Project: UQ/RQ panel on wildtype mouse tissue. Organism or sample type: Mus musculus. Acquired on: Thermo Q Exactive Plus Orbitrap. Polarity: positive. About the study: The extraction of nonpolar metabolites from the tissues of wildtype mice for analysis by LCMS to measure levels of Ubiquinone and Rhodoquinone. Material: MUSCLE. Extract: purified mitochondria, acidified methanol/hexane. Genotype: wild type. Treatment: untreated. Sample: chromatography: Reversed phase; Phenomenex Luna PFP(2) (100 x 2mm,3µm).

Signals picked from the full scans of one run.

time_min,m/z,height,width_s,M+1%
1.86,746.575,1.3e4,3,-
1.86,810.579,2.0e4,5,-
1.86,718.552,1.5e4,3,-
1.87,832.573,2.3e4,10,-
1.87,736.577,1.3e4,5,-
1.88,659.984,2.7e4,4,-
1.88,787.592,1.3e4,1,-
1.88,833.066,1.4e4,6,-
1.89,659.482,3.7e4,4,47
1.90,744.566,1.8e4,15,-
1.91,816.712,1.6e4,19,-
1.91,746.590,1.4e4,3,-
1.92,744.579,1.9e4,1,47
1.93,628.518,1.2e4,3,-
1.93,637.470,3.8e4,3,61
1.94,744.571,2.0e4,7,-
1.94,746.579,1.5e4,5,-
1.94,810.569,2.4e4,11,-
1.95,686.202,2.7e4,217,-
1.95,811.052,1.4e4,6,-
1.95,718.549,1.7e4,6,-
1.95,651.535,1.5e4,14,-
1.95,787.590,1.2e4,1,-
1.96,812.516,2.7e4,22,-
1.97,840.567,1.7e4,44,-
1.99,615.958,2.3e4,4,78
1.99,814.537,2.3e4,19,-
1.99,787.594,1.4e4,3,-
2.00,615.456,3.6e4,4,-
2.00,700.557,1.5e4,4,-
2.03,628.519,1.2e4,4,-
2.05,718.549,1.3e4,2,-
2.06,776.562,1.8e4,19,-
2.06,718.557,1.4e4,1,-
2.07,838.550,1.4e4,2,-
2.07,749.529,1.7e4,9,-
2.08,768.556,4.3e4,82,-
2.08,720.564,1.4e4,10,-
2.08,752.530,1.3e4,9,-
2.09,656.533,1.4e4,4,52
2.10,904.590,1.3e4,38,-
2.11,787.595,1.3e4,3,-
2.11,744.560,1.6e4,10,-
2.11,846.618,1.5e4,19,-
2.11,709.511,1.9e4,31,-
2.11,767.025,1.4e4,6,-
2.14,718.552,1.5e4,5,-
2.15,787.595,1.4e4,2,-
2.16,736.580,1.3e4,2,-
2.18,718.552,1.4e4,18,-
2.19,744.561,1.9e4,10,-
2.19,746.578,1.4e4,17,-
2.19,722.500,2.1e4,33,-
2.20,612.505,1.6e4,5,-
2.21,723.512,1.7e4,48,-
2.23,814.542,1.8e4,1,-
2.26,747.511,1.3e4,1,-
2.26,752.536,1.3e4,13,-
2.28,787.594,1.4e4,1,-
2.28,720.565,1.4e4,6,-
2.32,746.575,1.4e4,1,-
2.33,752.533,1.3e4,8,-
2.33,746.585,1.2e4,6,-
2.35,736.573,1.3e4,9,-
2.37,720.562,1.5e4,7,-
2.44,834.242,1.8e4,41,-
2.48,720.566,1.4e4,3,-
2.49,750.536,1.4e4,98,55
2.50,787.594,1.4e4,10,-
2.52,833.243,2.4e4,191,-
2.52,789.638,1.3e4,1,-
2.54,752.531,1.3e4,4,-
2.58,718.555,1.4e4,9,-
2.58,846.617,1.6e4,15,-
2.59,620.429,1.3e4,1,-
2.59,814.534,2.0e4,34,-
2.60,926.757,1.3e4,3,-
2.61,886.764,1.4e4,6,-
2.61,757.559,1.7e4,4,-
2.62,813.529,1.9e4,12,-
2.62,746.593,1.6e4,6,-
2.62,828.550,3.0e4,4,57
2.62,832.586,2.2e4,5,54
2.62,813.686,2.1e4,66,-
2.62,926.761,1.4e4,5,-
2.62,620.515,5.0e4,4,23
2.62,783.574,4.2e4,6,75
2.62,787.595,2.2e4,7,-
2.62,902.755,2.1e4,6,-
2.62,718.565,1.6e4,6,-
2.62,858.705,1.4e4,5,-
2.62,955.793,1.2e4,6,-
2.62,810.596,4.4e4,5,-
2.62,756.553,3.1e4,5,-
2.62,901.747,2.2e4,8,-
2.62,718.573,1.5e4,1,-
2.62,771.507,1.3e4,3,55
2.63,763.608,2.4e4,11,-
2.63,736.578,1.8e4,6,-
2.63,789.628,3.0e4,9,-
2.63,759.572,2.5e4,9,-
2.63,830.562,2.0e4,5,-
2.63,846.600,1.6e4,1,-
2.63,814.678,1.3e4,6,-
2.63,816.712,1.8e4,44,-
2.63,804.556,2.6e4,5,54
2.64,811.598,1.7e4,6,-
2.64,814.521,1.7e4,2,-
2.64,740.546,1.6e4,38,-
2.64,720.578,1.6e4,3,-
2.64,780.553,1.6e4,4,-
2.64,818.591,1.5e4,1,-
2.65,769.569,1.6e4,13,-
2.67,840.565,1.7e4,41,-
2.68,777.564,1.8e4,90,-
2.72,746.582,1.3e4,8,-
2.73,720.567,1.4e4,10,-
2.74,846.615,1.7e4,20,-
2.76,763.603,1.4e4,1,-
2.77,720.560,1.2e4,1,-
2.83,720.572,1.2e4,2,-
2.83,813.542,1.4e4,2,-
2.84,752.540,1.4e4,5,48
2.85,672.532,1.8e4,5,-
2.85,746.585,1.4e4,3,-
2.85,814.541,1.6e4,5,49
2.85,901.744,1.3e4,3,-
2.85,722.507,1.6e4,2,-
2.86,671.532,1.6e4,3,-
2.86,720.564,1.3e4,8,-
2.88,810.589,1.9e4,1,-
2.88,787.594,1.3e4,1,-
2.89,763.603,1.5e4,2,-
2.89,814.532,1.4e4,5,-
2.89,746.592,1.4e4,1,-
2.90,769.555,1.2e4,7,-
2.92,752.527,1.2e4,1,-
2.96,814.534,1.3e4,3,-
2.99,720.568,1.3e4,6,-
3.07,763.605,1.4e4,9,-
3.07,814.547,1.2e4,11,-
3.10,787.598,1.3e4,4,-
3.21,628.507,1.2e4,17,-
3.31,834.242,1.8e4,90,-
3.33,752.541,1.3e4,38,-
3.35,816.701,1.4e4,6,-
3.36,846.612,1.4e4,4,-
3.45,720.566,1.3e4,27,-
3.63,814.535,1.3e4,9,-
3.66,752.538,1.3e4,9,-
3.84,688.510,2.8e4,6,51
3.86,709.512,1.9e4,93,-
3.87,751.541,1.3e4,4,-
3.88,838.546,1.6e4,4,-
3.88,819.598,1.5e4,12,-
3.89,840.562,2.2e4,10,-
3.90,718.571,2.7e4,7,40
3.90,884.745,1.9e4,6,64
3.90,660.498,1.7e4,5,-
3.90,741.555,1.6e4,11,-
3.91,828.547,4.8e4,4,52
3.91,780.558,4.7e4,6,49
3.91,804.554,3.9e4,4,47
3.91,950.757,3.1e4,4,60
3.91,874.741,2.9e4,4,-
3.91,844.697,2.8e4,6,-
3.91,922.726,2.8e4,5,60
3.91,894.692,2.3e4,12,-
3.91,914.765,2.3e4,6,72
3.91,754.539,2.3e4,7,46
3.91,614.366,2.0e4,4,-
3.91,731.597,1.4e4,2,-
3.91,634.542,1.4e4,3,-
3.92,926.762,4.9e4,12,45
3.92,832.585,4.8e4,5,-
3.92,886.765,4.6e4,10,59
3.92,813.681,3.9e4,12,-
3.92,872.727,3.8e4,9,50
3.92,720.581,3.5e4,2,35
3.92,816.717,3.2e4,12,-
3.92,856.584,3.1e4,4,-
3.92,870.707,3.1e4,9,-
3.92,952.771,3.0e4,5,45
3.92,976.773,2.0e4,4,47
3.92,820.614,2.0e4,6,-
3.92,978.790,1.7e4,6,66
3.92,940.776,1.7e4,6,71
3.92,814.671,1.7e4,11,-
3.93,858.712,3.4e4,12,70
3.93,818.598,3.0e4,19,-
3.93,771.507,1.8e4,9,-
3.93,714.523,1.4e4,4,-
3.93,625.516,1.3e4,15,-
3.97,605.550,4.4e4,18,33
3.97,765.547,3.2e4,10,-
3.97,763.623,2.8e4,6,-
3.97,779.569,1.4e4,7,-
3.97,626.511,1.3e4,9,-
3.98,749.531,3.5e4,17,-
3.98,603.536,2.6e4,14,-
3.98,874.716,1.9e4,5,-
3.98,873.712,1.3e4,5,-
3.99,816.548,1.9e4,6,-
3.99,762.490,1.6e4,4,-
3.99,785.596,1.5e4,10,-
4.00,768.560,4.3e4,17,-
4.00,741.549,1.4e4,9,-
4.00,795.058,1.4e4,4,-
4.01,720.564,3.2e4,12,38
4.01,816.691,2.2e4,4,-
4.01,852.663,1.6e4,6,-
4.01,895.716,1.5e4,4,-
4.01,763.496,1.4e4,9,-
4.01,797.544,1.4e4,8,-
4.02,747.500,2.8e4,17,-
4.02,846.617,2.6e4,19,-
4.02,772.516,2.0e4,3,-
4.02,647.351,1.3e4,6,-
4.02,773.048,1.3e4,4,-
4.03,748.528,3.1e4,6,-
4.03,692.406,3.1e4,4,-
4.03,746.503,2.1e4,5,-
4.03,770.571,1.9e4,10,-
4.03,914.777,1.7e4,4,-
4.03,773.044,1.6e4,5,-
4.03,876.656,1.5e4,9,-
4.03,719.556,1.3e4,9,-
4.03,920.690,1.2e4,5,-
4.04,811.580,2.1e4,9,-
4.04,718.563,2.1e4,10,-
4.04,771.522,1.7e4,4,-
4.04,662.395,1.2e4,9,-
4.05,750.537,4.5e4,12,-
4.05,731.583,3.1e4,9,-
4.05,769.573,1.6e4,11,-
4.06,795.592,2.9e4,9,-
4.06,746.573,2.9e4,9,-
4.06,791.570,2.4e4,8,-
4.06,852.653,2.1e4,10,-
4.06,725.521,2.0e4,12,-
4.06,614.622,1.5e4,2,-
4.08,682.499,1.9e4,7,-
4.08,952.584,1.5e4,10,75
4.09,677.508,4.7e4,7,-
4.09,751.564,4.5e4,10,-
4.09,723.511,4.5e4,14,-
4.09,833.438,3.1e4,9,61
4.09,703.546,2.8e4,15,-
4.09,642.369,2.8e4,4,-
4.09,605.392,2.2e4,7,-
4.09,938.452,2.2e4,8,-
4.09,819.458,2.0e4,4,-
4.09,612.179,1.8e4,9,-
4.09,833.605,1.6e4,10,-
4.09,864.506,1.5e4,5,-
4.10,621.446,5.1e4,12,33
4.10,724.543,3.3e4,7,-
4.10,714.534,3.2e4,6,64
4.10,603.530,2.9e4,4,-
4.10,618.420,2.9e4,5,-
4.10,689.528,2.8e4,10,-
4.10,604.395,2.5e4,8,-
4.10,842.544,2.4e4,9,-
4.10,798.539,1.9e4,4,-
4.10,820.485,1.8e4,9,-
4.10,852.424,1.2e4,12,-
4.10,855.584,1.2e4,6,-
4.11,707.540,3.2e4,6,-
4.11,810.106,2.7e4,4,-
4.11,795.442,2.5e4,6,-
4.11,897.131,2.4e4,3,-
4.11,875.111,2.4e4,3,-
4.11,730.425,2.3e4,6,-
4.11,710.498,2.3e4,9,-
4.11,804.592,2.2e4,3,-
4.11,699.405,2.2e4,8,-
4.11,671.487,2.0e4,6,-
4.11,895.702,1.6e4,16,-
4.11,819.474,1.4e4,9,-
4.12,660.492,4.1e4,10,-
4.12,721.477,4.0e4,9,-
4.12,874.622,3.2e4,4,-
4.12,778.216,2.8e4,3,-
4.12,614.369,2.7e4,3,61
4.12,651.393,2.1e4,5,-
4.12,890.635,1.5e4,5,-
4.12,846.462,1.3e4,5,-
4.13,615.470,3.4e4,5,-
4.13,754.521,2.5e4,9,-
4.13,638.657,2.4e4,10,47
4.13,853.104,2.3e4,2,94
4.13,643.375,1.8e4,7,-
4.13,725.537,1.3e4,6,-
4.14,776.589,3.3e4,6,-
4.14,611.629,3.2e4,11,-
4.14,781.590,3.1e4,9,-
4.14,876.668,3.0e4,12,-
4.14,652.537,2.7e4,4,-
4.14,879.495,2.6e4,6,-
4.14,831.086,2.5e4,2,-
4.14,620.965,1.4e4,12,-
4.14,738.042,1.2e4,6,-
4.15,679.472,4.7e4,4,-
4.15,867.658,3.1e4,5,-
4.15,710.593,2.8e4,9,54
4.15,646.466,2.5e4,5,-
4.15,611.503,2.0e4,11,-
4.15,809.083,1.9e4,3,-
4.15,848.623,1.7e4,4,-
4.16,626.488,3.8e4,14,-
4.16,602.479,3.6e4,3,-
4.16,699.513,3.5e4,6,-
4.16,740.546,3.3e4,25,-
4.16,693.450,3.2e4,6,-
4.16,818.620,3.1e4,5,-
4.16,608.479,3.0e4,9,-
4.16,749.546,2.9e4,4,-
4.16,650.491,2.3e4,7,-
4.16,854.571,2.1e4,4,-
4.16,837.603,1.8e4,5,-
4.16,634.982,1.6e4,12,-
4.16,775.447,1.3e4,9,-
4.16,787.063,1.3e4,3,-
4.16,976.689,1.3e4,6,-
4.17,629.511,5.1e4,16,-
4.17,723.045,5.0e4,12,19
4.17,832.643,4.6e4,11,-
4.17,696.519,3.3e4,9,-
4.17,671.500,3.3e4,7,-
4.17,759.571,3.2e4,4,-
4.17,846.630,2.9e4,11,-
4.17,787.591,2.9e4,4,-
4.17,705.508,2.8e4,4,-
4.17,820.627,2.2e4,3,-
4.17,747.562,2.2e4,8,-
4.17,827.608,2.1e4,6,-
4.17,655.374,2.1e4,9,-
4.17,925.653,2.1e4,6,-
4.17,607.484,2.1e4,4,-
4.17,637.383,2.0e4,5,-
4.17,641.472,2.0e4,7,-
4.17,632.638,1.5e4,9,-
4.17,905.681,1.4e4,5,-
4.17,915.651,1.3e4,4,-
4.18,665.007,4.9e4,12,-
4.18,635.989,4.5e4,14,-
4.18,774.593,4.0e4,14,78
4.18,670.517,3.8e4,10,-
4.18,792.572,3.4e4,8,-
4.18,866.608,3.0e4,2,-
4.18,802.604,2.8e4,11,-
4.18,743.565,2.7e4,13,-
4.18,920.708,2.3e4,7,-
4.18,710.486,2.2e4,7,-
4.18,693.020,1.9e4,14,-
4.18,708.025,1.8e4,14,-
4.18,795.087,1.8e4,12,-
4.18,801.590,1.3e4,7,-
4.18,753.062,1.3e4,4,-
4.19,904.693,2.7e4,12,-
4.19,826.574,2.0e4,4,-
4.19,932.665,1.7e4,4,-
4.20,697.514,3.2e4,10,-
4.20,704.520,3.0e4,9,-
4.21,888.648,2.0e4,4,-
4.21,873.622,1.7e4,6,-
4.21,916.661,1.6e4,6,-
4.21,942.681,1.5e4,7,-
4.22,956.735,5.1e4,6,-
4.22,701.401,4.9e4,9,-
4.22,852.612,4.2e4,8,-
4.22,705.496,4.1e4,7,-
4.22,810.586,3.9e4,6,-
4.22,718.554,3.7e4,17,-
4.22,729.558,3.6e4,10,-
4.22,925.680,3.3e4,6,-
4.22,774.431,3.1e4,9,-
4.22,860.673,3.1e4,7,-
4.22,800.584,2.8e4,7,-
4.22,801.609,2.7e4,6,-
4.22,968.689,2.7e4,4,76
4.22,882.653,2.6e4,6,-
4.22,699.398,2.4e4,6,-
4.22,724.615,2.4e4,7,-
4.22,831.635,2.4e4,4,-
4.22,713.442,2.3e4,9,-
4.22,954.699,1.9e4,7,-
4.22,664.003,1.8e4,9,-
4.22,996.713,1.4e4,6,-
4.23,694.033,5.0e4,4,-
4.23,781.087,4.0e4,12,-
4.23,839.645,3.9e4,8,-
4.23,839.122,3.8e4,9,-
4.23,989.692,3.6e4,5,68
4.23,787.599,3.3e4,6,-
4.23,814.630,3.1e4,4,-
4.23,800.603,3.1e4,5,-
4.23,630.480,2.9e4,3,-
4.23,754.612,2.9e4,8,-
4.23,860.658,2.9e4,10,-
